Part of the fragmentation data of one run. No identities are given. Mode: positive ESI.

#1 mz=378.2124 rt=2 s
97.0473, 57;
99.0712, 83;
101.1212, 53;
111.1067, 50;
113.0457, 66;
115.1297, 78;
123.1663, 44;
125.0910, 15;
131.0726, 18;
134.9611, 7;
137.0892, 8;
141.1150, 46;
151.1626, 12;
153.1770, 16;
157.1531, 85;
160.0100, 6;
173.1361, 8;
183.2000, 10;
227.1854, 10;
229.2599, 8;
230.1028, 7;
231.0714, 9;
248.1924, 39;
271.1624, 9;
277.2779, 18;
292.2379, 8;
311.3876, 9;
315.3588, 10;
318.3188, 11;
320.3204, 12;
332.3059, 7;
336.2556, 13;
343.2100, 44;
360.2477, 91;
361.2186, 100;
363.2357, 7

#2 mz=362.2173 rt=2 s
93.1145, 4;
97.1087, 13;
99.0211, 13;
101.0847, 6;
111.0796, 6;
113.0945, 17;
115.0748, 7;
123.1453, 6;
139.0904, 3;
141.0606, 3;
157.1265, 12;
181.0854, 6;
215.1389, 6;
232.1048, 5;
287.0330, 3;
295.3483, 3;
299.1027, 3;
318.1686, 3;
326.3010, 6;
327.2531, 12;
344.3375, 19;
345.1615, 100

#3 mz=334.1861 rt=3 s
101.1103, 36;
109.1494, 11;
111.1095, 15;
113.0410, 20;
115.1249, 30;
121.0799, 5;
123.1203, 15;
131.0927, 6;
137.1233, 6;
141.1156, 16;
147.0988, 6;
149.1376, 13;
153.1230, 6;
157.0334, 26;
159.1313, 4;
169.1124, 26;
171.1983, 17;
179.1387, 5;
183.1360, 10;
187.1620, 7;
203.2490, 5;
204.1361, 15;
229.2481, 5;
230.2076, 5;
241.1891, 5;
243.1027, 9;
246.2131, 6;
267.0877, 8;
271.2639, 9;
276.1161, 6;
288.1105, 6;
291.3149, 5;
298.1754, 8;
299.2159, 11;
316.2079, 49;
317.1582, 100

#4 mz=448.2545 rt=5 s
109.1172, 10;
111.1187, 9;
113.1338, 18;
115.1243, 16;
123.1181, 13;
125.0706, 7;
131.0494, 6;
137.0767, 5;
139.0602, 6;
143.1626, 4;
151.1165, 4;
153.2017, 5;
155.1898, 5;
157.1365, 14;
169.0684, 27;
171.1695, 5;
183.1888, 4;
187.1812, 7;
201.0810, 4;
204.1515, 13;
227.1559, 4;
243.1415, 5;
301.2603, 4;
318.3392, 34;
357.2493, 4;
371.2944, 8;
373.1904, 4;
385.2554, 8;
388.3448, 4;
395.3991, 4;
397.2968, 4;
403.3514, 5;
413.2225, 35;
429.7340, 5;
430.3878, 21;
431.2566, 100

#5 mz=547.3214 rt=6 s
179.1074, 8;
197.0470, 9;
237.2331, 10;
245.1537, 8;
253.1599, 7;
267.1303, 8;
289.2859, 9;
303.3166, 7;
311.2481, 7;
312.9229, 9;
317.2865, 7;
327.2398, 9;
331.2955, 7;
341.3203, 11;
357.2451, 9;
399.3355, 8;
403.2281, 8;
415.3247, 10;
417.3450, 56;
427.1800, 17;
443.0811, 11;
449.0269, 30;
459.4570, 15;
470.3223, 7;
471.2806, 11;
473.2654, 14;
487.2496, 21;
488.4190, 10;
489.2769, 24;
501.3770, 14;
503.4170, 11;
511.3663, 11;
512.2759, 26;
515.3311, 11;
529.2035, 100;
530.3515, 64

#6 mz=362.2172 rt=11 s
95.1243, 4;
97.0616, 11;
99.0700, 20;
101.0877, 14;
111.0292, 9;
113.1549, 14;
123.1591, 8;
125.0917, 4;
157.0692, 14;
215.2354, 6;
271.2644, 4;
287.2724, 6;
299.2162, 6;
302.3069, 5;
317.1554, 3;
327.2239, 18;
344.1318, 26;
345.2152, 100

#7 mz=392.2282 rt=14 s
97.0741, 19;
99.0752, 24;
101.0595, 7;
109.1257, 7;
111.0925, 10;
113.0257, 22;
115.1452, 15;
123.0875, 15;
125.1087, 5;
127.1129, 7;
131.0950, 6;
141.0880, 5;
149.1063, 10;
157.1242, 21;
162.9976, 4;
169.0823, 8;
171.1775, 6;
179.0847, 6;
181.1404, 7;
215.1905, 5;
229.0214, 5;
262.2788, 16;
278.3194, 5;
280.1729, 8;
301.0762, 7;
304.3663, 5;
315.3191, 5;
329.2509, 13;
332.1327, 13;
341.2474, 8;
348.2783, 5;
357.0648, 29;
373.2535, 8;
374.2779, 70;
375.1773, 100;
384.3463, 5

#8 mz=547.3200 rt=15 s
123.1389, 10;
211.2071, 10;
269.2123, 13;
287.1508, 13;
301.2576, 13;
313.1914, 16;
315.2769, 10;
327.1874, 12;
329.2521, 12;
341.2364, 10;
343.3500, 15;
359.2913, 12;
389.3550, 12;
415.3182, 13;
417.2753, 83;
419.3342, 11;
427.3379, 30;
433.1856, 15;
443.3530, 10;
447.3398, 10;
449.1918, 46;
453.3114, 18;
459.2567, 24;
470.4156, 13;
471.3390, 21;
472.2951, 10;
473.2581, 26;
487.2314, 30;
489.2314, 28;
503.4941, 12;
512.3314, 47;
515.3636, 10;
517.2719, 10;
528.7224, 35;
529.3774, 100;
530.3171, 82

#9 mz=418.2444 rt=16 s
111.0280, 4;
113.1179, 4;
123.0962, 6;
127.1443, 8;
165.2056, 4;
199.1518, 5;
233.2522, 7;
237.2331, 4;
251.2672, 6;
255.1562, 3;
263.2175, 4;
271.0549, 4;
275.2105, 5;
289.2347, 8;
291.2440, 4;
299.0856, 11;
301.1919, 4;
303.1678, 4;
305.1844, 8;
321.1224, 12;
323.3025, 4;
331.3587, 11;
342.2411, 7;
345.2417, 5;
357.3142, 6;
359.2423, 18;
361.2634, 9;
363.4247, 4;
373.3130, 15;
375.1542, 8;
383.4108, 9;
384.2654, 14;
391.4402, 4;
400.4283, 10;
401.2995, 100;
402.3069, 42

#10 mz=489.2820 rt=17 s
137.1584, 5;
183.1025, 7;
191.0770, 5;
213.2278, 6;
229.0895, 5;
255.0883, 8;
265.1786, 10;
269.1637, 7;
285.2722, 13;
297.1396, 7;
299.0973, 6;
317.1858, 8;
319.1777, 7;
329.2795, 7;
341.2215, 8;
357.1961, 8;
359.2641, 27;
369.3191, 17;
391.2511, 13;
401.1785, 12;
412.4767, 7;
415.2483, 13;
429.2311, 17;
431.1678, 16;
433.2340, 8;
443.3235, 7;
445.1949, 10;
453.3033, 7;
454.2015, 22;
461.2951, 7;
470.5735, 10;
471.3029, 100;
472.2275, 57;
474.0380, 10;
477.8115, 6;
480.8011, 75

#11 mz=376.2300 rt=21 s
95.0703, 4;
97.1355, 14;
99.0517, 41;
111.1443, 9;
113.0958, 10;
115.1089, 8;
121.1398, 3;
125.1487, 3;
137.1146, 3;
139.1281, 4;
141.0325, 4;
153.0959, 7;
157.0642, 57;
169.1836, 8;
181.0375, 3;
215.1683, 4;
229.0544, 4;
246.1837, 6;
299.2173, 9;
301.1220, 3;
313.1581, 4;
331.2273, 6;
340.3042, 6;
341.2499, 36;
358.3317, 21;
359.1785, 100

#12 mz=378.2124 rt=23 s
79.0556, 9;
99.1114, 85;
101.0051, 44;
110.1116, 6;
115.1348, 60;
123.1349, 27;
123.9733, 5;
137.1693, 25;
139.1158, 10;
142.1487, 21;
149.0045, 8;
155.0688, 25;
157.1479, 69;
159.1756, 19;
171.1560, 21;
175.1415, 6;
181.1401, 13;
231.2007, 14;
248.1667, 56;
259.3022, 7;
260.2165, 7;
280.1239, 8;
290.1864, 13;
293.2999, 5;
299.1949, 8;
301.1724, 8;
304.1112, 6;
308.3108, 6;
311.2454, 11;
319.1651, 7;
327.2971, 8;
332.1959, 8;
333.3007, 11;
343.2226, 20;
360.2031, 100;
361.2783, 95

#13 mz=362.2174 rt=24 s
93.1170, 4;
95.0635, 5;
97.1163, 15;
99.1138, 21;
101.0469, 11;
109.1379, 4;
111.1398, 9;
113.0049, 23;
115.1258, 12;
123.1445, 9;
125.1096, 5;
141.0921, 3;
157.0610, 11;
171.2008, 4;
181.2015, 6;
215.0838, 4;
232.1608, 6;
271.1523, 4;
295.3021, 7;
299.2376, 8;
302.1958, 5;
317.0363, 4;
326.6509, 3;
327.3769, 6;
343.1018, 5;
344.3515, 26;
345.1930, 100;
346.1747, 5

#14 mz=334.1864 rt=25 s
95.1061, 4;
97.1255, 28;
99.1308, 22;
101.0286, 30;
109.1489, 11;
113.1185, 19;
115.1482, 15;
123.0874, 12;
125.1065, 13;
127.1255, 5;
129.1678, 7;
131.1208, 4;
139.1535, 8;
141.0238, 10;
149.1520, 18;
153.1192, 8;
157.1165, 14;
159.0106, 4;
167.1239, 14;
169.1972, 15;
171.1483, 21;
187.2169, 5;
199.2321, 4;
204.1843, 9;
205.1517, 4;
215.2331, 11;
217.7816, 4;
243.0880, 6;
257.0721, 8;
260.2338, 5;
274.1901, 18;
283.2751, 4;
289.2829, 5;
299.1591, 15;
316.2487, 55;
317.1962, 100

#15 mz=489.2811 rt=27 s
123.0553, 11;
197.0728, 8;
237.1875, 6;
269.2651, 11;
271.0685, 10;
283.1227, 9;
285.0794, 9;
299.2123, 9;
301.2971, 9;
315.2865, 7;
316.1986, 7;
319.1835, 7;
329.1686, 9;
331.2823, 8;
341.2783, 7;
357.1647, 16;
359.2263, 27;
361.1352, 7;
369.2065, 16;
387.1484, 7;
391.2259, 17;
401.2480, 14;
413.2400, 12;
415.0885, 8;
425.2205, 7;
429.2727, 17;
431.3794, 23;
443.2702, 16;
444.3880, 7;
453.4641, 10;
454.2511, 16;
455.3922, 6;
470.5519, 18;
471.2966, 100;
472.3528, 73;
480.9086, 94

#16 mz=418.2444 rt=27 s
123.0805, 100;
199.0546, 66;
266.8768, 48;
290.7903, 56;
353.6516, 54;
359.1577, 68

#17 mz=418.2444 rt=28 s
99.1111, 7;
113.0669, 5;
123.0588, 8;
169.1814, 4;
191.1129, 5;
193.1285, 4;
195.2076, 4;
213.1903, 4;
233.1331, 5;
235.1588, 6;
243.2884, 4;
275.2430, 7;
289.2732, 10;
299.1858, 12;
305.2588, 6;
307.2264, 4;
319.2727, 6;
331.2316, 6;
341.2435, 6;
342.2476, 7;
345.2852, 5;
355.1954, 7;
356.1753, 5;
359.2363, 16;
361.2511, 8;
363.3948, 7;
365.2827, 4;
373.3135, 8;
375.2676, 8;
377.3429, 5;
383.3967, 16;
384.2647, 12;
391.2906, 4;
401.2253, 100;
402.1895, 39;
402.8866, 4

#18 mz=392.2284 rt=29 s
97.1091, 18;
99.0646, 28;
101.0865, 12;
111.1182, 10;
113.0979, 30;
123.0481, 10;
125.0871, 6;
127.1060, 8;
131.1567, 6;
139.1577, 10;
149.1250, 8;
157.1542, 25;
167.2050, 5;
169.2002, 8;
171.1837, 9;
187.1938, 5;
195.1296, 6;
219.2260, 7;
262.2255, 11;
280.2348, 7;
304.2368, 8;
315.1104, 8;
328.2274, 4;
329.2879, 16;
332.1731, 12;
333.3696, 4;
334.3647, 7;
341.2537, 11;
346.3520, 5;
347.3967, 7;
350.3267, 4;
356.1836, 6;
357.2803, 34;
373.3097, 11;
374.3012, 62;
375.1758, 100

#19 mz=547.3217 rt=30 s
123.1060, 19;
245.1498, 12;
251.1360, 11;
269.1212, 17;
279.2735, 14;
285.0465, 11;
300.2820, 12;
325.2329, 10;
327.1541, 12;
339.1992, 14;
343.3746, 15;
345.2787, 12;
347.2606, 15;
359.4314, 17;
361.2477, 13;
374.2348, 15;
417.2426, 97;
427.2559, 26;
443.1698, 26;
447.2487, 12;
449.0082, 45;
459.3635, 14;
470.2499, 15;
471.3842, 22;
473.2880, 16;
487.2583, 35;
489.2623, 32;
501.3412, 21;
503.4393, 25;
512.3810, 35;
517.3226, 11;
528.7293, 54;
529.4216, 100;
530.3077, 75;
531.8513, 13;
532.5065, 10

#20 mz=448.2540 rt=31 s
97.0767, 17;
99.0692, 20;
109.1027, 15;
111.1054, 9;
113.1416, 18;
115.1300, 20;
123.0776, 16;
125.1436, 6;
127.0691, 5;
139.1850, 6;
141.1562, 17;
151.1290, 5;
157.1206, 14;
165.1470, 7;
169.1167, 33;
181.1040, 5;
183.2108, 6;
185.0681, 5;
187.1353, 10;
204.2378, 13;
227.1226, 8;
229.1997, 7;
290.1481, 5;
301.1990, 6;
318.2757, 42;
357.2197, 6;
371.3053, 11;
381.2385, 12;
385.3061, 6;
388.2697, 7;
397.2819, 7;
403.3348, 8;
412.4404, 5;
413.2377, 35;
429.5007, 9;
431.2595, 100

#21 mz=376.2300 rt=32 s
95.0985, 3;
97.0999, 15;
99.0525, 34;
101.0602, 5;
109.1389, 4;
111.0288, 12;
113.1189, 12;
123.0541, 6;
125.1192, 5;
127.1170, 6;
141.1464, 5;
143.1117, 4;
153.0796, 4;
155.0081, 4;
157.0302, 53;
169.1538, 8;
171.0515, 8;
181.1624, 3;
225.2509, 3;
229.1106, 4;
246.2597, 8;
285.1940, 3;
299.1880, 5;
301.1396, 6;
313.1586, 5;
315.9625, 5;
317.0541, 3;
331.1700, 7;
340.6615, 8;
341.2849, 41;
357.4053, 6;
358.4219, 25;
359.2347, 100

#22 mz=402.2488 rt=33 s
123.1358, 10;
137.1453, 7;
183.1140, 7;
195.1962, 9;
197.1991, 14;
211.0742, 7;
213.0900, 7;
217.0515, 6;
225.1696, 5;
227.1805, 5;
229.2921, 9;
255.1145, 14;
261.1698, 7;
271.1063, 24;
273.1147, 10;
275.1725, 6;
283.1594, 22;
305.1201, 13;
315.2036, 10;
325.2415, 11;
329.1974, 14;
339.3601, 6;
341.2712, 6;
343.2857, 22;
345.2860, 12;
347.1671, 8;
357.2714, 26;
358.4112, 6;
359.3028, 6;
361.2120, 5;
367.2523, 14;
368.2895, 16;
375.2946, 7;
384.4545, 22;
385.2756, 100;
386.2743, 90

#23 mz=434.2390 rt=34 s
97.0988, 16;
99.0510, 21;
111.0390, 11;
113.0548, 19;
115.0883, 8;
123.1655, 15;
124.9661, 5;
127.0802, 6;
137.1586, 5;
139.1193, 6;
141.0878, 14;
151.1109, 5;
153.1906, 5;
157.1856, 20;
165.1182, 5;
167.0912, 4;
169.1339, 13;
171.0814, 4;
213.2168, 5;
215.1691, 6;
227.1457, 7;
229.1860, 8;
304.2520, 15;
329.2697, 5;
341.2149, 5;
357.2776, 7;
359.2342, 7;
371.3401, 10;
374.2602, 8;
383.3296, 11;
389.2436, 10;
398.2596, 7;
399.2786, 38;
415.6584, 20;
416.4002, 41;
417.2292, 100

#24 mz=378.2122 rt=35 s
95.0924, 18;
97.1127, 65;
99.0797, 97;
101.1395, 38;
111.1046, 31;
113.0669, 47;
115.0788, 81;
117.1292, 14;
121.1571, 10;
123.1129, 38;
131.1398, 14;
137.1600, 15;
139.0941, 8;
141.0843, 37;
142.1280, 25;
153.1139, 11;
157.1033, 78;
159.1472, 15;
169.1916, 17;
171.1927, 8;
181.2063, 7;
211.2168, 6;
220.2436, 7;
231.1211, 10;
248.2066, 59;
280.1411, 19;
285.2510, 7;
301.1916, 7;
302.9404, 7;
318.3095, 15;
332.3531, 15;
334.2643, 10;
343.1931, 37;
359.2999, 20;
360.3018, 100;
361.2354, 89

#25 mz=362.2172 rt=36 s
95.1228, 6;
97.1018, 12;
99.0605, 22;
101.1053, 10;
113.0416, 17;
123.0751, 10;
137.0522, 3;
139.1168, 4;
141.1338, 9;
157.1190, 14;
181.1461, 5;
215.2247, 6;
232.2505, 11;
285.1444, 4;
295.2999, 6;
299.2155, 4;
302.2322, 4;
311.2487, 3;
327.2477, 9;
344.2201, 20;
345.1855, 100

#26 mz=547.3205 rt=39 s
123.0911, 9;
177.0265, 7;
183.0522, 8;
269.0922, 8;
291.2022, 10;
311.2330, 23;
331.2791, 9;
347.2433, 9;
357.2849, 11;
359.0908, 12;
361.0374, 13;
362.3557, 7;
369.4393, 7;
371.2917, 7;
374.3237, 7;
377.2122, 10;
385.1654, 14;
415.3548, 8;
416.3235, 7;
417.3532, 48;
427.1708, 29;
449.1867, 19;
453.3997, 8;
459.2524, 22;
470.3729, 7;
471.3735, 14;
473.3398, 10;
486.7697, 9;
487.5403, 13;
489.3965, 22;
501.3998, 11;
503.3330, 12;
511.7713, 21;
512.4084, 29;
529.1569, 100;
530.2771, 66

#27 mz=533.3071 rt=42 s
123.0897, 10;
137.0499, 12;
197.0333, 8;
255.1525, 13;
271.1468, 14;
283.2816, 12;
287.2205, 10;
327.2385, 9;
328.4008, 8;
329.2410, 9;
343.2306, 34;
345.1949, 9;
359.0817, 11;
360.2211, 9;
403.2734, 52;
413.1863, 28;
415.3231, 8;
429.3263, 13;
433.3955, 11;
434.6524, 8;
435.3303, 21;
445.3124, 17;
456.3894, 11;
457.2455, 20;
459.2783, 12;
471.4470, 12;
473.4258, 37;
475.3116, 33;
480.7987, 10;
487.3784, 8;
489.3212, 13;
498.2047, 43;
515.2886, 100;
516.3577, 73;
522.1958, 27;
524.8928, 92

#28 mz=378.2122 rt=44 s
95.1282, 18;
97.1046, 47;
98.1027, 7;
99.0372, 91;
109.0770, 16;
111.0807, 33;
115.1001, 51;
123.1580, 36;
125.1489, 11;
131.0558, 11;
132.1329, 9;
137.0790, 10;
139.1009, 7;
141.0558, 20;
157.1354, 45;
163.1948, 7;
169.1856, 6;
171.0164, 13;
190.0546, 8;
231.0809, 21;
248.0955, 46;
256.9635, 9;
280.2028, 9;
303.2145, 8;
311.2017, 6;
315.1497, 6;
318.2343, 16;
320.2295, 8;
324.1186, 6;
334.1186, 7;
342.2992, 12;
343.2483, 31;
360.2137, 83;
361.3232, 100;
363.0147, 9;
369.3936, 11

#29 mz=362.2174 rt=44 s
97.1208, 15;
99.1344, 19;
100.9914, 10;
111.1104, 7;
113.0447, 19;
115.1109, 8;
123.0350, 8;
125.1553, 3;
139.1252, 3;
141.0757, 5;
157.0999, 14;
171.1549, 3;
181.1328, 4;
215.1692, 5;
232.1283, 10;
285.3029, 4;
287.1200, 4;
295.2634, 4;
299.2151, 4;
327.1813, 12;
343.4107, 4;
344.3595, 19;
345.2069, 100

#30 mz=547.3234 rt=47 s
195.1517, 9;
219.0430, 10;
227.1675, 9;
237.1487, 7;
241.1801, 7;
255.0385, 8;
285.1413, 8;
293.2790, 9;
311.3534, 7;
327.2562, 7;
342.3144, 7;
343.2261, 8;
345.1492, 9;
357.3178, 17;
359.3126, 11;
361.2111, 9;
403.4014, 12;
415.2745, 9;
417.3118, 53;
419.2444, 7;
427.2790, 16;
433.4313, 7;
443.2630, 12;
448.9787, 20;
459.3531, 20;
470.3778, 10;
471.2682, 9;
473.3500, 13;
487.2914, 27;
489.2988, 19;
501.3174, 7;
503.4307, 9;
511.2054, 14;
512.2810, 21;
529.1651, 100;
530.3447, 52

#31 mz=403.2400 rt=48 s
113.1229, 6;
121.0893, 4;
123.1166, 13;
137.0582, 4;
195.1558, 6;
197.0154, 6;
211.1528, 4;
213.1976, 4;
221.1931, 4;
237.1806, 6;
255.1549, 16;
271.0989, 12;
283.1491, 14;
285.1791, 4;
305.1042, 9;
313.1007, 4;
315.3073, 6;
325.1940, 6;
326.2379, 13;
329.3744, 11;
331.2924, 6;
339.3001, 10;
341.3865, 4;
343.1363, 18;
345.2942, 9;
347.3872, 3;
357.3371, 13;
358.2717, 11;
359.2536, 10;
361.2277, 7;
367.2800, 11;
368.2241, 4;
375.2585, 8;
384.3362, 24;
385.2198, 100;
386.2758, 65

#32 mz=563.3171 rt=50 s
123.0670, 8;
245.2291, 9;
263.1607, 9;
281.1050, 8;
305.1972, 9;
309.2336, 10;
319.2020, 10;
321.2170, 9;
347.2313, 8;
359.2784, 10;
361.1513, 9;
363.2101, 10;
375.2212, 8;
387.2444, 8;
389.2594, 15;
390.1407, 8;
432.2537, 11;
433.3115, 47;
443.1997, 16;
448.9712, 8;
463.4569, 9;
465.1914, 22;
475.3199, 23;
487.3624, 13;
489.2773, 10;
501.5222, 11;
503.3605, 23;
505.3699, 29;
517.3315, 13;
519.3512, 14;
527.6729, 22;
528.4573, 13;
544.7044, 33;
545.3834, 100;
546.3817, 44;
551.4669, 9

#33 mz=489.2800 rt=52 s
168.9436, 7;
201.1386, 8;
255.1590, 8;
271.1598, 12;
283.0386, 10;
285.2419, 8;
303.2680, 7;
316.3560, 9;
333.2630, 9;
356.9998, 10;
359.2930, 32;
360.9607, 7;
369.1989, 22;
371.1217, 7;
385.2568, 10;
391.0907, 19;
399.0842, 7;
401.3408, 18;
413.2955, 8;
415.3020, 11;
417.2150, 7;
425.3538, 10;
428.3650, 8;
429.3774, 22;
431.1821, 36;
433.3120, 16;
444.7124, 11;
445.3655, 11;
453.4426, 19;
454.3493, 13;
455.3809, 7;
470.5044, 9;
471.3049, 100;
472.3565, 79;
474.2569, 7;
480.8208, 98

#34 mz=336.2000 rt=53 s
97.1178, 12;
100.9960, 8;
111.1089, 5;
113.1040, 6;
115.1449, 5;
131.0130, 4;
137.9933, 4;
149.0770, 3;
153.1554, 4;
159.1430, 3;
163.9977, 6;
171.0939, 4;
179.1640, 3;
189.1353, 4;
192.2068, 3;
222.2345, 13;
248.0360, 3;
250.1817, 3;
259.3012, 4;
260.2745, 4;
261.2440, 5;
264.2291, 4;
276.2913, 9;
278.2771, 4;
285.1411, 6;
291.1397, 3;
291.9737, 4;
294.3513, 3;
300.2816, 10;
301.1810, 9;
308.2578, 3;
317.2896, 5;
318.2613, 100;
319.2539, 40

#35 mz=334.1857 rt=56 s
95.0670, 5;
101.1028, 23;
111.1114, 14;
113.1241, 23;
115.1513, 26;
123.1271, 15;
125.0439, 9;
127.1136, 15;
136.9609, 10;
138.8815, 11;
141.1411, 13;
148.0729, 6;
149.1178, 18;
153.0991, 5;
155.0575, 7;
157.1181, 11;
167.1107, 19;
169.1801, 25;
171.1152, 28;
191.0254, 7;
204.1345, 16;
234.2100, 6;
257.1463, 7;
259.0302, 6;
260.1071, 5;
262.1695, 9;
271.1322, 10;
274.2092, 16;
283.1084, 7;
288.2926, 15;
289.1315, 12;
290.2461, 7;
292.3063, 18;
299.2100, 31;
316.1584, 64;
317.2400, 100

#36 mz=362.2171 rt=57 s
95.0958, 4;
97.0384, 18;
99.0951, 26;
101.0452, 11;
109.1356, 4;
113.0835, 24;
115.0929, 12;
123.0744, 9;
137.1003, 5;
139.0889, 5;
141.0385, 3;
143.0566, 5;
157.0898, 12;
181.2328, 8;
199.0719, 3;
215.0797, 8;
232.1974, 8;
300.3056, 4;
302.3460, 3;
304.1374, 5;
311.2651, 3;
317.2564, 5;
327.1691, 10;
343.3154, 5;
344.2847, 26;
345.1707, 100;
345.8382, 5

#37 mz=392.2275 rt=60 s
99.0255, 31;
101.1160, 12;
109.1474, 8;
111.0659, 17;
113.1249, 42;
115.0481, 16;
123.1391, 12;
127.0291, 7;
137.1081, 4;
139.1401, 6;
141.1589, 11;
143.1056, 5;
149.1783, 9;
153.1153, 10;
157.1207, 27;
165.2042, 4;
167.1711, 5;
169.0981, 7;
171.2183, 6;
185.2017, 8;
215.0111, 4;
227.1040, 5;
262.2609, 8;
315.3163, 5;
329.1431, 18;
332.3419, 7;
334.3954, 7;
341.2837, 15;
347.2877, 4;
348.3157, 8;
356.2653, 5;
357.2947, 42;
373.4105, 13;
374.3022, 58;
375.2067, 100;
384.3741, 7

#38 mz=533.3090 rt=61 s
123.1138, 9;
139.0917, 6;
155.1657, 7;
237.1163, 7;
255.1834, 7;
267.1603, 7;
289.1763, 7;
311.1536, 8;
325.2926, 8;
327.2022, 13;
343.2101, 7;
347.2544, 9;
360.1979, 8;
377.2335, 8;
387.1935, 8;
401.3100, 10;
403.2167, 38;
413.2089, 21;
433.2980, 7;
435.1944, 24;
445.3592, 15;
456.3813, 8;
457.3064, 10;
459.2422, 8;
471.3516, 13;
473.2148, 14;
475.3757, 15;
487.3438, 15;
489.3494, 12;
497.3212, 8;
498.3889, 32;
503.2763, 7;
515.2212, 100;
516.2595, 57;
516.9618, 7;
524.8597, 55

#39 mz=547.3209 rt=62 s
237.1533, 10;
255.1082, 8;
267.1927, 7;
269.1485, 7;
303.2745, 9;
313.3769, 10;
329.2719, 8;
341.2954, 10;
347.2966, 7;
355.3475, 8;
357.3462, 10;
359.2720, 7;
362.1684, 9;
385.1185, 7;
389.3541, 7;
417.2682, 54;
426.7337, 7;
427.4005, 11;
429.4055, 9;
433.3737, 7;
435.3223, 6;
443.3177, 7;
449.1487, 26;
453.3841, 8;
459.2102, 25;
471.5318, 11;
473.2541, 15;
485.5242, 7;
486.8272, 10;
487.4305, 24;
489.3019, 26;
503.4069, 15;
511.2053, 11;
512.2988, 29;
529.2660, 100;
530.3652, 61

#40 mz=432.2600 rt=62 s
99.0786, 5;
111.1176, 6;
113.0544, 6;
123.1534, 4;
127.0452, 3;
157.0395, 5;
169.0969, 3;
171.1533, 6;
302.2663, 6;
369.3295, 3;
381.2352, 6;
397.2143, 14;
414.4708, 15;
415.2379, 100

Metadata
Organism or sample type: Homo sapiens
Acquired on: LTQ Orbitrap Velos
Study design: Human hepatocarcinoma cells (Huh7) were infected with Ebola virus or mock-treated and sampled over a 0-72 h time course for lipidomics. The design compares infected cells with time-matched mock controls.
Time: 72 h
Method: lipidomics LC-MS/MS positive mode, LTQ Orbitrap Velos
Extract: chloroform/methanol lipid phase (MPLEx)
Treatment: Ebola virus infection
Material: hepatocarcinoma cell line cells
Study: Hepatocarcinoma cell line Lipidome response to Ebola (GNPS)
